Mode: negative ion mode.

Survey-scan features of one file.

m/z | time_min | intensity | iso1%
147.028 | 5.64 | 4.9e5 | -
225.112 | 5.64 | 1.9e5 | -
380.045 | 5.64 | 1.6e5 | -
71.012 | 5.64 | 1.5e5 | -
366.078 | 5.67 | 1.2e6 | 16
219.999 | 5.67 | 4.8e5 | -
124.993 | 5.67 | 3.3e5 | -
100.984 | 5.67 | 2.7e5 | -
261.015 | 5.67 | 2.1e5 | -
170.117 | 5.67 | 1.8e5 | -
213.185 | 5.67 | 1.5e5 | -
104.034 | 5.67 | 1.2e5 | -
141.019 | 5.70 | 8.8e5 | -
152.994 | 5.70 | 7.6e5 | -
175.071 | 5.70 | 5.7e5 | -
182.017 | 5.70 | 4.4e5 | -
177.039 | 5.70 | 3.7e5 | -
152.533 | 5.70 | 3.6e5 | -
132.065 | 5.70 | 3.1e5 | -
208.015 | 5.70 | 3.0e5 | -
338.108 | 5.70 | 2.4e5 | -
122.031 | 5.70 | 1.8e5 | -
99.018 | 5.70 | 1.7e5 | -
125.096 | 5.70 | 1.6e5 | -
225.024 | 5.70 | 1.5e5 | -
164.002 | 5.70 | 1.1e5 | -
187.107 | 5.73 | 1.6e6 | 10
215.102 | 5.73 | 2.3e5 | -
301.030 | 5.73 | 1.5e5 | -
273.016 | 5.73 | 1.2e5 | -
115.052 | 5.76 | 2.2e5 | -
165.054 | 5.76 | 1.8e5 | -
113.034 | 5.76 | 1.6e5 | -
239.139 | 5.76 | 1.4e5 | -
290.069 | 5.76 | 1.2e5 | -
106.040 | 5.79 | 6.6e5 | -
168.076 | 5.79 | 5.0e5 | -
145.060 | 5.79 | 2.7e5 | -
124.994 | 5.79 | 2.7e5 | -
239.091 | 5.79 | 2.0e5 | -
159.001 | 5.79 | 1.6e5 | -
123.055 | 5.79 | 1.3e5 | -
151.060 | 5.82 | 1.2e6 | 12
141.065 | 5.82 | 1.9e5 | -
305.031 | 5.82 | 1.9e5 | -
199.133 | 5.82 | 1.2e5 | -
139.075 | 5.85 | 2.1e5 | -
168.004 | 5.85 | 1.8e5 | -
237.025 | 5.85 | 1.6e5 | -
101.006 | 5.85 | 1.5e5 | -
170.017 | 5.85 | 1.3e5 | -
257.066 | 5.88 | 4.8e5 | -
87.018 | 5.88 | 4.7e5 | -
267.107 | 5.88 | 1.9e5 | -
132.029 | 5.88 | 1.8e5 | -
260.057 | 5.88 | 1.8e5 | -
263.076 | 5.88 | 1.7e5 | -
214.061 | 5.88 | 1.6e5 | -
455.095 | 5.88 | 1.3e5 | -
291.107 | 5.88 | 1.3e5 | -
277.128 | 5.91 | 8.9e5 | -
181.062 | 5.91 | 7.2e5 | -
179.055 | 5.91 | 7.1e5 | -
342.118 | 5.91 | 6.3e5 | -
419.159 | 5.91 | 2.8e5 | -
274.111 | 5.91 | 2.1e5 | -
141.091 | 5.91 | 2.0e5 | -
193.070 | 5.91 | 1.9e5 | -
119.049 | 5.91 | 1.8e5 | -
149.044 | 5.91 | 1.8e5 | -
146.023 | 5.91 | 1.8e5 | -
110.023 | 5.91 | 1.7e5 | -
238.036 | 5.91 | 1.5e5 | -
112.998 | 5.91 | 1.5e5 | -
229.143 | 5.91 | 1.3e5 | -
163.039 | 5.93 | 2.2e5 | -
202.047 | 5.93 | 2.2e5 | -
170.117 | 5.93 | 1.6e5 | -
219.086 | 5.93 | 1.5e5 | -
137.023 | 5.93 | 1.2e5 | -
391.569 | 5.96 | 1.0e6 | 37
227.055 | 5.96 | 4.1e5 | -
391.153 | 5.96 | 2.8e5 | -
381.201 | 5.96 | 1.7e5 | -
278.087 | 5.96 | 1.6e5 | -
302.054 | 5.96 | 1.5e5 | -
402.132 | 5.96 | 1.4e5 | -
285.097 | 5.96 | 9.9e4 | -
83.024 | 5.99 | 4.1e5 | -
171.076 | 5.99 | 1.6e5 | -
87.129 | 5.99 | 1.2e5 | -
269.248 | 5.99 | 1.1e5 | -
235.009 | 5.99 | 9.7e4 | -
254.033 | 6.01 | 8.9e5 | -
130.049 | 6.01 | 3.9e5 | -
146.081 | 6.01 | 3.6e5 | -
208.015 | 6.01 | 2.7e5 | -
194.019 | 6.01 | 2.3e5 | -
83.012 | 6.01 | 2.3e5 | -
102.026 | 6.01 | 2.0e5 | -
339.037 | 6.01 | 2.0e5 | -
343.121 | 6.01 | 1.9e5 | -
167.070 | 6.01 | 1.8e5 | -
502.275 | 6.01 | 1.6e5 | -
249.015 | 6.01 | 1.5e5 | -
220.178 | 6.01 | 1.4e5 | -
207.097 | 6.01 | 1.3e5 | -
327.158 | 6.01 | 1.2e5 | -
172.096 | 6.01 | 1.1e5 | -
216.999 | 6.01 | 1.1e5 | -
285.061 | 6.01 | 8.8e4 | -
88.039 | 6.04 | 1.6e6 | -
131.045 | 6.04 | 9.1e5 | -
160.096 | 6.04 | 7.3e5 | -
158.117 | 6.04 | 4.0e5 | -
204.086 | 6.04 | 2.3e5 | -
100.039 | 6.04 | 1.7e5 | -
287.076 | 6.04 | 1.6e5 | -
244.090 | 6.04 | 1.3e5 | -
112.002 | 6.04 | 1.2e5 | -
199.107 | 6.07 | 7.5e5 | -
217.070 | 6.07 | 6.4e5 | -
125.003 | 6.07 | 3.0e5 | -
383.202 | 6.07 | 2.9e5 | -
248.033 | 6.07 | 2.4e5 | -
221.113 | 6.07 | 1.9e5 | -
179.009 | 6.07 | 1.7e5 | -
96.008 | 6.07 | 1.6e5 | -
292.150 | 6.07 | 1.5e5 | -
190.549 | 6.07 | 1.1e5 | -
123.018 | 6.07 | 9.1e4 | -
369.097 | 6.09 | 8.8e5 | 13
262.129 | 6.09 | 6.2e5 | -
220.118 | 6.09 | 3.8e5 | -
206.102 | 6.09 | 3.3e5 | -
220.081 | 6.09 | 2.5e5 | -
257.238 | 6.09 | 1.8e5 | -
127.038 | 6.12 | 1.3e6 | -
171.028 | 6.12 | 1.1e6 | -
288.144 | 6.12 | 5.8e5 | -
216.004 | 6.12 | 1.5e5 | -
267.072 | 6.12 | 1.4e5 | -
195.050 | 6.12 | 1.3e5 | -
870.581 | 6.12 | 1.3e5 | -
243.086 | 6.15 | 7.8e5 | -
187.060 | 6.15 | 7.6e5 | -
196.073 | 6.15 | 3.7e5 | -
201.123 | 6.15 | 2.3e5 | -
173.514 | 6.15 | 1.8e5 | -
346.160 | 6.15 | 1.7e5 | -
142.003 | 6.15 | 1.5e5 | -
227.127 | 6.15 | 1.4e5 | -
120.019 | 6.15 | 1.4e5 | -
252.027 | 6.15 | 1.3e5 | -
215.091 | 6.17 | 7.7e5 | -
586.093 | 6.17 | 5.3e5 | -
245.102 | 6.17 | 3.3e5 | -
95.979 | 6.17 | 1.8e5 | -
225.112 | 6.17 | 1.6e5 | -
291.064 | 6.17 | 1.1e5 | -
371.101 | 6.20 | 1.5e6 | 15
233.102 | 6.20 | 1.1e6 | -
186.012 | 6.20 | 2.9e5 | -
344.090 | 6.20 | 2.6e5 | -
154.061 | 6.20 | 2.4e5 | -
253.019 | 6.20 | 1.8e5 | -
145.060 | 6.20 | 1.5e5 | -
205.158 | 6.20 | 1.5e5 | -
160.060 | 6.20 | 1.5e5 | -
299.149 | 6.20 | 1.4e5 | -
150.029 | 6.20 | 1.1e5 | -
174.505 | 6.20 | 1.1e5 | -
263.112 | 6.23 | 9.7e5 | 18
283.067 | 6.23 | 8.5e5 | -
245.065 | 6.23 | 4.9e5 | -
300.038 | 6.23 | 2.7e5 | -
127.050 | 6.23 | 2.2e5 | -
169.990 | 6.23 | 2.0e5 | -
93.033 | 6.23 | 1.9e5 | -
255.050 | 6.23 | 1.8e5 | -
72.008 | 6.23 | 1.5e5 | -
183.030 | 6.23 | 1.3e5 | -
352.040 | 6.23 | 1.2e5 | -
167.012 | 6.26 | 1.1e6 | -
173.092 | 6.26 | 7.8e5 | -
164.037 | 6.26 | 4.2e5 | -
259.081 | 6.26 | 3.9e5 | -
171.040 | 6.26 | 2.5e5 | -
194.019 | 6.26 | 1.8e5 | -
208.017 | 6.26 | 1.6e5 | -
227.031 | 6.26 | 1.2e5 | -
253.107 | 6.26 | 1.2e5 | -
294.064 | 6.29 | 4.7e5 | -
290.087 | 6.29 | 3.1e5 | -
125.003 | 6.32 | 2.7e5 | -
205.070 | 6.32 | 2.1e5 | -
308.026 | 6.32 | 1.6e5 | -
207.014 | 6.32 | 1.6e5 | -
97.028 | 6.32 | 1.6e5 | -
239.091 | 6.32 | 1.1e5 | -
141.054 | 6.32 | 1.1e5 | -
124.993 | 6.36 | 3.2e5 | -
289.092 | 6.36 | 2.4e5 | -
287.051 | 6.36 | 2.3e5 | -
103.052 | 6.36 | 2.2e5 | -
136.008 | 6.36 | 2.1e5 | -
361.094 | 6.36 | 1.5e5 | -
279.107 | 6.36 | 1.4e5 | -
126.008 | 6.36 | 1.3e5 | -
328.041 | 6.36 | 1.3e5 | -
156.065 | 6.36 | 1.2e5 | -
225.023 | 6.36 | 1.2e5 | -
114.935 | 6.36 | 1.1e5 | -
330.129 | 6.39 | 9.6e5 | -
124.006 | 6.39 | 7.6e5 | -
149.999 | 6.39 | 4.7e5 | -
158.125 | 6.39 | 1.6e5 | -
113.034 | 6.39 | 1.4e5 | -
214.061 | 6.39 | 1.3e5 | -
362.101 | 6.42 | 7.9e5 | -
229.070 | 6.42 | 5.4e5 | -
389.112 | 6.42 | 3.9e5 | -
163.023 | 6.42 | 3.7e5 | -
252.054 | 6.42 | 3.4e5 | -
392.112 | 6.42 | 3.3e5 | -
246.110 | 6.42 | 2.8e5 | -
261.097 | 6.42 | 2.8e5 | -
274.036 | 6.42 | 2.3e5 | -
164.560 | 6.42 | 1.9e5 | -
192.042 | 6.42 | 1.9e5 | -
328.021 | 6.42 | 1.6e5 | -
185.153 | 6.45 | 1.8e5 | -
170.959 | 6.45 | 1.1e5 | -
165.031 | 6.48 | 5.6e5 | -
303.026 | 6.48 | 9.5e4 | -
331.087 | 6.51 | 1.7e6 | 15
85.028 | 6.51 | 1.6e6 | -
338.076 | 6.51 | 7.5e5 | -
168.049 | 6.51 | 5.2e5 | -
274.129 | 6.51 | 4.7e5 | -
249.097 | 6.51 | 4.4e5 | -
165.046 | 6.51 | 4.4e5 | -
166.060 | 6.51 | 3.6e5 | -
185.092 | 6.51 | 2.9e5 | -
144.029 | 6.51 | 2.6e5 | -
143.045 | 6.51 | 2.1e5 | -
182.963 | 6.51 | 1.7e5 | -
220.177 | 6.51 | 1.6e5 | -
131.083 | 6.51 | 1.2e5 | -
181.070 | 6.54 | 8.5e5 | -
122.071 | 6.54 | 7.0e5 | -
165.032 | 6.54 | 6.6e5 | -
168.017 | 6.54 | 5.1e5 | -
165.033 | 6.54 | 3.9e5 | -
203.091 | 6.54 | 2.6e5 | -
239.114 | 6.54 | 1.9e5 | -
199.133 | 6.54 | 1.5e5 | -
83.049 | 6.54 | 1.2e5 | -
308.066 | 6.57 | 1.5e6 | -
335.048 | 6.57 | 1.3e6 | -
413.070 | 6.57 | 8.4e5 | -
303.057 | 6.57 | 6.3e5 | -
301.076 | 6.57 | 4.3e5 | -
211.000 | 6.57 | 3.7e5 | -
343.032 | 6.57 | 2.7e5 | -
138.038 | 6.57 | 2.7e5 | -
124.993 | 6.57 | 2.7e5 | -
149.044 | 6.57 | 2.3e5 | -
111.044 | 6.57 | 1.5e5 | -
169.049 | 6.57 | 1.4e5 | -
175.060 | 6.57 | 1.3e5 | -
117.018 | 6.60 | 1.4e6 | -
305.080 | 6.60 | 1.1e6 | -
278.055 | 6.60 | 9.9e5 | -
271.066 | 6.60 | 3.7e5 | -
208.015 | 6.60 | 3.0e5 | -
202.071 | 6.60 | 2.5e5 | -
244.026 | 6.60 | 2.5e5 | -
190.071 | 6.60 | 2.3e5 | -
333.026 | 6.60 | 1.7e5 | -
159.001 | 6.60 | 1.7e5 | -
201.075 | 6.63 | 1.2e6 | -
106.040 | 6.63 | 4.6e5 | -
125.034 | 6.63 | 1.7e5 | -
170.117 | 6.63 | 1.6e5 | -
301.030 | 6.63 | 1.6e5 | -
213.185 | 6.63 | 1.4e5 | -
340.093 | 6.63 | 1.3e5 | -
217.070 | 6.66 | 1.7e6 | 12
280.103 | 6.66 | 1.7e6 | 22
203.055 | 6.66 | 1.1e6 | -
233.065 | 6.66 | 5.4e5 | -
273.108 | 6.66 | 4.5e5 | -
149.987 | 6.66 | 2.9e5 | -
132.065 | 6.66 | 2.7e5 | -
257.077 | 6.66 | 2.5e5 | -
204.988 | 6.66 | 2.3e5 | -
274.176 | 6.66 | 2.2e5 | -
149.988 | 6.66 | 2.2e5 | -
124.994 | 6.66 | 1.8e5 | -
248.033 | 6.66 | 1.7e5 | -
208.017 | 6.66 | 1.7e5 | -
309.026 | 6.66 | 1.7e5 | -
307.113 | 6.66 | 1.6e5 | -
359.046 | 6.69 | 8.7e5 | -
189.039 | 6.69 | 7.7e5 | -
376.134 | 6.69 | 7.6e5 | -
99.044 | 6.69 | 3.5e5 | -
184.014 | 6.69 | 2.6e5 | -
208.035 | 6.69 | 2.5e5 | -
80.915 | 6.69 | 2.3e5 | -
298.059 | 6.69 | 2.2e5 | -
243.086 | 6.69 | 1.6e5 | -
206.029 | 6.69 | 1.5e5 | -
77.013 | 6.69 | 1.1e5 | -
114.029 | 6.72 | 5.8e5 | -
292.103 | 6.72 | 3.3e5 | -
78.917 | 6.72 | 2.3e5 | -
243.999 | 6.72 | 2.3e5 | -
476.168 | 6.72 | 1.9e5 | -
146.081 | 6.72 | 1.5e5 | -
361.094 | 6.72 | 1.4e5 | -
241.034 | 6.72 | 1.4e5 | -
335.041 | 6.75 | 1.4e6 | -
328.041 | 6.75 | 1.2e6 | -
365.051 | 6.75 | 9.1e5 | -
210.014 | 6.75 | 5.1e5 | -
357.066 | 6.75 | 4.8e5 | -
507.119 | 6.75 | 3.0e5 | -
334.045 | 6.75 | 2.9e5 | -
255.086 | 6.75 | 2.6e5 | -
253.057 | 6.75 | 2.4e5 | -
189.087 | 6.75 | 2.3e5 | -
364.055 | 6.75 | 2.3e5 | -
172.071 | 6.75 | 1.6e5 | -
183.003 | 6.75 | 1.5e5 | -
253.019 | 6.75 | 1.5e5 | -
266.042 | 6.75 | 1.3e5 | -
346.043 | 6.78 | 1.4e6 | -
390.035 | 6.78 | 1.1e6 | -
137.011 | 6.78 | 3.1e5 | -
292.030 | 6.78 | 2.6e5 | -
115.002 | 6.78 | 2.4e5 | -
136.008 | 6.78 | 2.0e5 | -
339.037 | 6.78 | 2.0e5 | -
136.019 | 6.78 | 1.9e5 | -
140.001 | 6.78 | 1.9e5 | -
202.036 | 6.78 | 1.8e5 | -
237.004 | 6.78 | 1.4e5 | -
246.056 | 6.81 | 8.1e5 | -
147.028 | 6.81 | 6.7e5 | -
243.050 | 6.81 | 6.6e5 | -
371.081 | 6.81 | 5.8e5 | -
99.007 | 6.81 | 5.0e5 | -
88.003 | 6.81 | 4.2e5 | -
199.060 | 6.81 | 2.6e5 | -
194.028 | 6.81 | 2.5e5 | -
248.053 | 6.81 | 2.5e5 | -
808.114 | 6.81 | 2.4e5 | -
72.008 | 6.81 | 2.2e5 | -
183.065 | 6.81 | 2.0e5 | -
177.988 | 6.81 | 1.5e5 | -
293.053 | 6.81 | 1.4e5 | -
379.067 | 6.84 | 1.5e6 | -
164.835 | 6.84 | 1.3e6 | -
250.021 | 6.84 | 1.3e6 | -
317.086 | 6.84 | 1.0e6 | -
367.032 | 6.84 | 6.2e5 | -
247.081 | 6.84 | 3.2e5 | -
180.003 | 6.84 | 2.8e5 | -
264.108 | 6.84 | 2.6e5 | -
194.019 | 6.84 | 2.5e5 | -
207.015 | 6.84 | 2.0e5 | -
269.042 | 6.84 | 1.6e5 | -
316.114 | 6.87 | 1.7e6 | 16
294.068 | 6.87 | 1.1e6 | -
190.038 | 6.87 | 6.9e5 | -
74.023 | 6.87 | 4.9e5 | -
378.071 | 6.87 | 4.3e5 | -
200.009 | 6.87 | 3.8e5 | -
218.041 | 6.87 | 3.3e5 | -
160.060 | 6.87 | 3.1e5 | -
219.035 | 6.87 | 2.9e5 | -
300.084 | 6.87 | 2.5e5 | -
168.004 | 6.87 | 2.3e5 | -
347.046 | 6.87 | 2.2e5 | -
169.097 | 6.87 | 1.9e5 | -
270.026 | 6.87 | 1.8e5 | -
273.061 | 6.87 | 1.6e5 | -
195.029 | 6.90 | 1.5e6 | -
395.062 | 6.90 | 1.2e6 | -
250.092 | 6.90 | 1.0e6 | -
110.071 | 6.90 | 1.0e6 | -
308.097 | 6.90 | 8.1e5 | -
242.033 | 6.90 | 7.1e5 | -
309.130 | 6.90 | 6.9e5 | -
139.983 | 6.90 | 5.3e5 | -
245.066 | 6.90 | 4.6e5 | -
213.039 | 6.90 | 4.3e5 | -
304.139 | 6.90 | 3.1e5 | -
